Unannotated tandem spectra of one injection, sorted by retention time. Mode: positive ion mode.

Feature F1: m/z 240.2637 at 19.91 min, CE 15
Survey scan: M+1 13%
162.0884,0.03;163.0788,0.05;221.1622,0.07;224.2352,0.04;
240.2631,1.00

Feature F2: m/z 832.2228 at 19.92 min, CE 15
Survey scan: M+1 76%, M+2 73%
73.0458,0.12;207.0320,0.10;221.0806,0.19;266.9954,0.36;
281.0457,0.59;283.0409,0.14;326.9568,0.10;341.0074,0.14;
341.0182,0.11;355.0625,1.00;356.0622,0.22;357.0602,0.20;
400.9803,0.11;832.2269,0.31

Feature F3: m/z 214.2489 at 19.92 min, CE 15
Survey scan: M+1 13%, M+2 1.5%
50.4796,0.44;67.8474,0.92;187.1181,0.46;214.2449,1.00

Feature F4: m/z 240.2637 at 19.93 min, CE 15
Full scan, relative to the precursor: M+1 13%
58.9191,0.13;91.0526,0.08;96.0777,0.14;102.9664,0.07;
125.0959,0.08;126.9519,0.04;138.0638,0.08;185.0367,0.04;
196.0041,0.13;209.0978,0.06;214.1326,0.05;226.1462,0.09;
227.0451,0.08;240.2637,1.00

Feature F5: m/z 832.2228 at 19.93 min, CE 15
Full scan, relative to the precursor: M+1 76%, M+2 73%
73.0453,0.16;147.0602,0.10;207.0288,0.09;221.0810,0.62;
266.9930,0.22;281.0461,0.53;282.0467,0.14;326.9610,0.15;
341.0117,0.26;355.0622,1.00;356.0610,0.29;357.0557,0.09;
430.0806,0.11;832.2229,0.29

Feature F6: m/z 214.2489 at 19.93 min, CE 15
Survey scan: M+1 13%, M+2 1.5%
133.9271,0.76;138.9477,0.45;154.0665,0.43;171.0716,1.00;
198.0687,0.71;201.1206,0.39

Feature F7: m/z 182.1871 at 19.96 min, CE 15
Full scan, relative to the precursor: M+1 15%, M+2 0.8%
66.0421,0.57;66.8887,1.00;85.1190,0.59;87.0846,0.59;
98.9597,0.92;98.9744,0.84;100.1340,0.76;100.9576,0.63;
141.0693,0.57;143.1066,0.63;163.8828,0.69;174.8779,0.90;
175.0774,0.73;182.1900,0.80

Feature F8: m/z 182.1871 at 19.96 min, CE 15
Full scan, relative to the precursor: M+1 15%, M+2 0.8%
83.0845,0.42;102.9673,0.63;110.8885,0.40;127.0939,0.29;
136.9540,0.54;164.9811,1.00

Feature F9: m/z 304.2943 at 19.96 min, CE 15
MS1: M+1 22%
65.0387,0.02;76.0789,0.01;91.0531,0.28;92.0568,0.02;
187.8983,0.01;205.0495,0.01;206.1159,0.01;212.2334,0.43;
213.2365,0.09;213.2416,0.06;214.2397,0.02;266.9955,0.05;
276.8615,0.01;304.2946,1.00

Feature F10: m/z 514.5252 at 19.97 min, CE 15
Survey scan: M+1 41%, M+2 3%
121.1143,0.02;226.2477,0.05;240.2630,0.22;241.2618,0.02;
241.2675,0.07;268.2977,0.02;315.2832,0.03;391.8530,0.02;
415.8447,0.02;422.4643,0.53;423.4663,0.16;424.4669,0.02;
469.8438,0.02;514.5256,1.00

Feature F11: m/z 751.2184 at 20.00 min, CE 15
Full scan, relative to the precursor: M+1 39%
99.0431,0.20;101.0211,0.29;309.1800,0.30;338.1936,0.34;
421.2638,0.21;515.2219,0.25;535.1464,0.75;565.5170,0.20;
644.5511,0.74;652.5982,0.25;695.2570,1.00;736.4678,0.45;
751.2238,0.67

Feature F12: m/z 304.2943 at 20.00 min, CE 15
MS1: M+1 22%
55.0177,0.02;91.0535,0.36;148.1093,0.03;212.2327,0.51;
213.2331,0.10;214.2361,0.02;215.1093,0.01;240.9074,0.01;
266.9973,0.01;304.2944,1.00

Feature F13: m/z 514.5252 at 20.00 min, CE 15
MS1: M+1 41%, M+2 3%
91.0542,0.03;226.2455,0.03;240.2644,0.29;241.2673,0.05;
242.2715,0.05;268.2971,0.02;401.1136,0.02;422.4388,0.02;
422.4626,0.62;423.1779,0.01;423.4648,0.25;424.4733,0.03;
507.1186,0.02;514.5221,1.00

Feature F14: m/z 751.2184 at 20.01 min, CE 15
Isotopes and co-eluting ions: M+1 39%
116.1417,0.69;233.1822,0.57;237.9186,0.93;375.0831,0.65;
463.2721,0.46;632.2344,0.70;675.3251,0.52;751.2277,1.00

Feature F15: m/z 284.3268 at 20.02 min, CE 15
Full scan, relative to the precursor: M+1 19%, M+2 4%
67.0530,0.05;74.0313,0.11;127.0716,0.03;138.1562,0.03;
143.0829,0.04;157.0992,0.04;167.0862,0.06;179.8813,0.02;
201.1255,0.03;218.2614,0.03;220.2210,0.03;251.9621,0.04;
266.9937,0.03;284.3261,1.00

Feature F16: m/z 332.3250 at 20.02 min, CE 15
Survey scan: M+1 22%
91.0530,0.19;92.0562,0.02;240.2640,0.49;241.2681,0.10;
332.3251,1.00

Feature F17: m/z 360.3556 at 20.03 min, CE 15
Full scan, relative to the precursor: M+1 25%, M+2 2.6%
91.0529,0.15;92.0560,0.01;268.2945,0.37;269.2981,0.08;
360.3563,1.00

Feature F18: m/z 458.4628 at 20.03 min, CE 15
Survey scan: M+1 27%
58.0629,0.02;198.2137,0.01;212.2336,0.19;213.2360,0.02;
319.8271,0.02;366.4032,0.54;366.4328,0.02;367.4072,0.14;
368.4110,0.06;369.7631,0.01;388.0791,0.01;423.0389,0.02;
430.2200,0.03;458.4606,1.00

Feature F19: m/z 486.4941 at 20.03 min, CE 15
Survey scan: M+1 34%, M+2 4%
58.0642,0.02;72.9356,0.02;198.2185,0.04;212.2337,0.09;
224.2319,0.02;226.2511,0.05;240.2618,0.20;284.7110,0.02;
305.1469,0.04;320.1215,0.02;394.4333,0.42;395.4345,0.06;
395.4417,0.03;486.4945,1.00

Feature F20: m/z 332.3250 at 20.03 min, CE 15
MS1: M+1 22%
91.0532,0.21;92.0559,0.02;240.2641,0.46;241.2679,0.09;
332.3250,1.00

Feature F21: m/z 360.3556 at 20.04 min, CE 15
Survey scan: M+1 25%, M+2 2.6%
58.0638,0.02;91.0530,0.12;92.0568,0.02;233.9328,0.01;
268.2949,0.44;269.2983,0.07;360.3557,1.00

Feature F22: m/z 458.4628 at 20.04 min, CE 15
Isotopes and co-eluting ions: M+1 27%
198.2149,0.02;199.2228,0.03;212.2354,0.25;213.2390,0.06;
362.0340,0.03;366.3997,0.51;366.4086,0.23;367.0916,0.02;
367.4073,0.20;401.0872,0.03;436.2887,0.03;448.0511,0.02;
452.7360,0.02;458.4626,1.00

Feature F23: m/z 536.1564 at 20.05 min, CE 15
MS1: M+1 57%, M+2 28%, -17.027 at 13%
137.9017,0.09;138.0192,0.10;147.0635,0.48;248.9820,0.23;
250.9839,0.13;265.0114,0.14;281.0447,1.00;282.0495,0.46;
283.0413,0.16;326.9582,0.34;326.9647,0.18;417.0221,0.10;
434.1033,0.11;500.5009,0.10

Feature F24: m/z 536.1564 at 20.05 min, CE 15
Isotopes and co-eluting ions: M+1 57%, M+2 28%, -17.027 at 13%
73.0454,0.11;147.0634,0.22;149.0614,0.05;199.0424,0.09;
207.0295,0.12;265.0081,0.06;265.0156,0.07;281.0461,1.00;
282.0448,0.16;326.9605,0.33;328.9584,0.06;342.0068,0.07;
400.9823,0.05;496.2299,0.06

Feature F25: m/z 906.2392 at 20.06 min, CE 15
207.0279,0.26;221.0807,0.48;222.0825,0.10;266.9958,0.21;
281.0439,0.23;341.0117,0.99;342.0100,0.26;355.0624,1.00;
356.0610,0.35;357.0648,0.14;415.0262,0.12;429.0820,0.57;
430.0796,0.11;906.2309,0.23

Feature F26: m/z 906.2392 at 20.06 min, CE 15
147.0610,0.17;207.0293,0.16;221.0809,0.50;266.9962,0.18;
281.0474,0.36;341.0092,0.53;341.0162,0.38;342.0168,0.14;
355.0646,1.00;356.0603,0.22;357.0593,0.19;429.0817,0.82;
430.0779,0.29;906.2398,0.47

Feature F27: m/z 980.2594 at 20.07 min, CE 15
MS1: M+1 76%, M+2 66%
221.0789,0.93;281.0468,1.00;326.9556,0.17;341.0125,0.75;
342.0153,0.17;355.0639,0.64;356.0675,0.21;415.0244,0.17;
429.0733,0.18;429.0810,0.39;430.0820,0.36;503.0957,0.34;
553.3279,0.19;980.2622,0.38

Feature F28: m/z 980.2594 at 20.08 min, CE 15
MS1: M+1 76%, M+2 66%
207.0278,0.19;221.0819,0.31;223.0797,0.21;266.9946,0.21;
281.0446,1.00;295.0970,0.14;341.0114,0.51;342.0131,0.29;
355.0644,0.35;429.0823,0.44;430.0795,0.18;431.0748,0.14;
503.0979,0.23;980.2581,0.50

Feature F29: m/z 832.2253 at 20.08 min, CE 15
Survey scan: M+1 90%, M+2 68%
147.0655,0.10;207.0272,0.18;221.0814,0.38;266.9942,0.25;
281.0447,0.62;341.0110,0.21;342.0123,0.08;343.0128,0.08;
355.0636,1.00;356.0648,0.26;357.0574,0.12;357.0693,0.13;
415.0307,0.14;832.2247,0.39

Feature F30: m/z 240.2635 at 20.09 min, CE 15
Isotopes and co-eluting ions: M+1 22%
70.0630,0.06;105.0701,0.09;129.0427,0.06;135.8692,0.05;
136.0757,0.04;145.0847,0.04;152.1448,0.07;158.9732,0.03;
165.0639,0.07;173.1146,0.03;225.0049,0.05;225.0312,0.05;
240.2642,1.00

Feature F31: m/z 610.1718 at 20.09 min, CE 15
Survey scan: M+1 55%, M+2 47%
73.0453,0.11;147.0629,0.19;221.0795,0.44;266.9930,0.70;
281.0481,0.41;282.0452,0.14;326.9561,0.10;355.0627,1.00;
356.0624,0.35;357.0537,0.10;357.0606,0.28;358.0596,0.18;
400.9748,0.14;415.0281,0.12

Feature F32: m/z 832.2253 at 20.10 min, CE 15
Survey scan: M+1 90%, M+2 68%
147.0642,0.25;207.0273,0.13;207.0318,0.12;221.0806,0.57;
266.9937,0.19;281.0459,0.57;282.0456,0.20;341.0058,0.11;
341.0148,0.19;355.0632,1.00;356.0643,0.38;357.0660,0.12;
415.0315,0.11;832.2234,0.58

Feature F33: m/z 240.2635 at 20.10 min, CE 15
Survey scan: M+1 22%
86.0929,0.10;95.1029,0.09;100.9347,0.05;121.0975,0.10;
124.9519,0.06;130.1554,0.06;133.0055,0.09;184.0299,0.06;
197.0993,0.05;208.1032,0.08;221.1595,0.05;240.2648,1.00

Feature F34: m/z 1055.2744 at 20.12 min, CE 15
207.0288,0.30;221.0813,0.79;281.0448,0.90;282.0459,0.18;
283.0478,0.20;341.0109,0.89;355.0621,1.00;356.0618,0.55;
429.0785,0.34;981.2516,0.19;982.2509,0.18;1016.5931,0.18;
1055.2601,0.25;1055.2823,0.28

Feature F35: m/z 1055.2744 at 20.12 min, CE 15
73.0458,0.22;147.0630,0.21;221.0790,0.63;222.0796,0.20;
281.0452,0.84;282.0449,0.20;341.0093,0.34;355.0634,1.00;
356.0578,0.23;356.0692,0.27;357.0615,0.26;415.0272,0.22;
429.0827,0.40;1055.2776,0.42

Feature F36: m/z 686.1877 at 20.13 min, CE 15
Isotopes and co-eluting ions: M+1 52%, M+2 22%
207.0295,0.34;221.0808,0.45;266.9940,0.69;267.9952,0.29;
268.9929,0.31;281.0467,0.42;283.0449,0.30;341.0130,0.65;
342.0099,0.70;343.0072,1.00;429.0761,0.42;430.0816,0.77;
431.0796,0.74;686.1852,0.48

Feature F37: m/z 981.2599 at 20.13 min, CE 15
73.0454,0.12;207.0301,0.22;221.0807,0.31;266.9927,0.18;
281.0451,1.00;281.0513,0.25;282.0468,0.34;341.0113,0.54;
342.0085,0.31;355.0626,0.69;356.0635,0.15;357.0635,0.15;
430.0789,0.15;981.2630,0.53

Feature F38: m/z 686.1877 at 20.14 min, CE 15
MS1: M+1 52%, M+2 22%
147.0633,0.33;207.0273,0.37;221.0790,0.48;281.0436,0.37;
341.0105,0.57;342.0109,0.84;343.0099,0.48;344.0087,0.42;
355.0632,0.41;357.0639,0.35;429.0809,0.43;430.0798,0.56;
431.0786,0.39;686.1872,1.00

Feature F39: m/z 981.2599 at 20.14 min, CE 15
207.0295,0.39;221.0812,0.33;266.9930,0.21;281.0457,1.00;
282.0463,0.23;283.0410,0.26;341.0081,0.33;342.0084,0.22;
355.0597,0.29;355.0666,0.26;356.0664,0.26;429.0818,0.26;
503.0970,0.26;981.2571,0.69

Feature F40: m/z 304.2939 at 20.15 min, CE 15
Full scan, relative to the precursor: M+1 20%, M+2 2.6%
58.0642,0.03;76.9220,0.02;91.0524,0.33;91.1230,0.01;
92.0563,0.03;156.2011,0.01;183.8980,0.01;212.2332,0.52;
213.2362,0.06;226.8348,0.02;239.1009,0.01;289.1114,0.01;
289.8122,0.01;304.2936,1.00

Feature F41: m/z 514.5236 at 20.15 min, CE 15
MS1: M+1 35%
53.9021,0.01;91.0519,0.02;240.2636,0.21;241.2655,0.02;
242.2645,0.01;253.1234,0.01;268.2919,0.01;268.3024,0.02;
318.3120,0.01;397.9332,0.01;422.4644,0.29;423.4666,0.11;
424.4701,0.04;514.5244,1.00

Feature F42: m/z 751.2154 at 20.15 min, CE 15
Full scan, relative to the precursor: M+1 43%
59.0580,0.49;82.9453,0.79;157.1190,0.63;209.1165,0.41;
212.8420,0.40;312.3191,0.40;325.1784,0.44;512.4150,0.76;
615.7467,0.34;671.4741,0.43;675.9020,0.35;719.4306,0.34;
736.4961,0.63;751.2181,1.00

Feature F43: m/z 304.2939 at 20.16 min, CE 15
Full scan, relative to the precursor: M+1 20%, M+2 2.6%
91.0534,0.26;92.0568,0.02;150.0886,0.01;202.0845,0.01;
206.1156,0.01;210.1203,0.01;212.2329,0.48;213.2361,0.10;
217.0825,0.01;224.9339,0.02;248.9770,0.01;304.2939,1.00

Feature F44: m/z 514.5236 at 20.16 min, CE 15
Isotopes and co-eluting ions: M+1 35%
91.0542,0.03;240.2644,0.15;241.2668,0.06;241.7368,0.02;
268.2903,0.02;422.4622,0.54;423.4651,0.21;424.4609,0.02;
424.6944,0.02;425.4769,0.02;440.2924,0.02;475.6997,0.02;
478.2697,0.02;514.5242,1.00

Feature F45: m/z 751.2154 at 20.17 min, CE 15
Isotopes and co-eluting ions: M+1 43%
63.0537,0.22;135.1145,0.31;284.2602,0.23;342.6991,0.22;
387.1288,0.15;451.1878,0.16;481.4203,0.40;486.5322,0.26;
537.2214,0.18;537.4749,0.25;579.1326,0.42;711.4103,0.34;
743.3213,0.25;751.2182,1.00

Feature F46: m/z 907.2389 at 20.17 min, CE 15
207.0287,0.28;221.0778,0.49;221.0851,0.24;281.0460,0.47;
282.0458,0.41;341.0119,0.77;342.0093,0.20;355.0634,1.00;
356.0630,0.48;429.0808,0.94;430.0785,0.51;431.0753,0.22;
907.2257,0.30;907.2457,0.31

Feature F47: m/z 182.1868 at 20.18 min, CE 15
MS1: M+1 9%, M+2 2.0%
100.1094,0.25;100.9558,0.20;119.0488,0.25;126.9115,0.20;
140.9907,1.00;154.0636,0.47

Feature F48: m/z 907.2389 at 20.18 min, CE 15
147.0632,0.18;207.0279,0.27;221.0812,0.65;266.9955,0.31;
281.0457,0.84;341.0123,0.86;342.0132,0.20;355.0638,1.00;
356.0638,0.38;429.0814,0.86;430.0829,0.23;431.0786,0.42;
432.0810,0.19;907.2435,0.44

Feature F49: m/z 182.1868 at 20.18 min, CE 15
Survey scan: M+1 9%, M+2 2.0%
83.0836,0.88;85.5065,1.00

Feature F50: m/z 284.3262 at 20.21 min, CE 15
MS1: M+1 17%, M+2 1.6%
138.9508,0.05;140.9612,0.07;145.0986,0.06;166.0807,0.08;
205.0124,0.07;220.1061,0.06;225.1296,0.05;248.9834,0.03;
256.0503,0.04;281.0922,0.03;284.3253,1.00

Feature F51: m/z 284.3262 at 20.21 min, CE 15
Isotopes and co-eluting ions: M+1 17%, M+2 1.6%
167.0839,0.06;170.0659,0.02;174.0198,0.02;185.8825,0.04;
186.9697,0.03;194.1112,0.03;240.2656,0.04;242.1092,0.03;
253.9548,0.02;256.1098,0.02;257.0786,0.02;267.0964,0.03;
269.2179,0.02;284.3254,1.00

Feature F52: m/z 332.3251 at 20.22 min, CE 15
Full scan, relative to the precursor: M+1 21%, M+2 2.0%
91.0530,0.18;240.2640,0.52;241.2671,0.09;332.3249,1.00

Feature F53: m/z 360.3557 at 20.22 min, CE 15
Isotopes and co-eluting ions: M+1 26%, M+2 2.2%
91.0529,0.20;92.0560,0.02;92.0602,0.02;268.2955,0.45;
269.2943,0.05;269.3020,0.07;276.9160,0.02;329.9629,0.01;
360.3558,1.00

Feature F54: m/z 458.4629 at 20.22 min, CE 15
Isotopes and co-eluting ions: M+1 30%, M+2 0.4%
91.0541,0.02;147.0680,0.02;158.0733,0.03;198.2163,0.02;
198.2225,0.03;212.2338,0.21;213.2384,0.03;324.7288,0.02;
366.4041,0.48;367.4054,0.15;369.4152,0.02;398.7533,0.02;
418.3282,0.04;458.4628,1.00

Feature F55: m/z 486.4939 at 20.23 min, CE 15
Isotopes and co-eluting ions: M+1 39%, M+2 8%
58.0654,0.06;212.2287,0.02;212.2366,0.13;213.0899,0.02;
220.9651,0.02;226.2492,0.02;240.2636,0.10;304.1403,0.02;
383.1459,0.02;394.4120,0.03;394.4363,0.58;395.4354,0.11;
396.4384,0.05;486.4941,1.00

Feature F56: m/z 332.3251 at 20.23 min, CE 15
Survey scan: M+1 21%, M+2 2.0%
91.0529,0.19;92.0561,0.02;240.2637,0.47;241.2678,0.08;
332.3246,1.00

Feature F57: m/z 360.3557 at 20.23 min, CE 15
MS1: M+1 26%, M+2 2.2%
91.0533,0.12;92.0559,0.03;268.2946,0.43;269.2988,0.08;
284.2851,0.02;360.3557,1.00

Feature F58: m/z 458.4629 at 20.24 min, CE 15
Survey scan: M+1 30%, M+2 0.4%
58.0640,0.05;91.0525,0.08;198.2162,0.02;212.2323,0.24;
212.2376,0.06;213.2343,0.02;226.0570,0.02;287.1450,0.02;
288.3315,0.02;366.4029,0.67;367.3961,0.02;367.4074,0.15;
368.4075,0.06;458.4622,1.00

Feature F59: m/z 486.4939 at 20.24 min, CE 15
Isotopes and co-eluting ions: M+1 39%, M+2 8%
78.0346,0.02;212.2290,0.03;212.2356,0.03;213.2390,0.03;
226.2426,0.02;240.2608,0.02;240.2682,0.10;241.2644,0.01;
305.1515,0.02;379.8607,0.02;394.4308,0.38;395.4347,0.15;
443.1312,0.02;486.4944,1.00

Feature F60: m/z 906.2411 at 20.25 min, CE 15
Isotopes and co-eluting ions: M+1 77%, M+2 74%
207.0270,0.17;221.0797,0.67;266.9919,0.14;281.0450,0.45;
282.0450,0.20;341.0085,0.85;342.0137,0.20;355.0629,1.00;
357.0636,0.12;400.9781,0.18;429.0749,0.30;429.0818,0.56;
430.0809,0.28;906.2401,0.31

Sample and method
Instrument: Waters SYNAPT G2-S
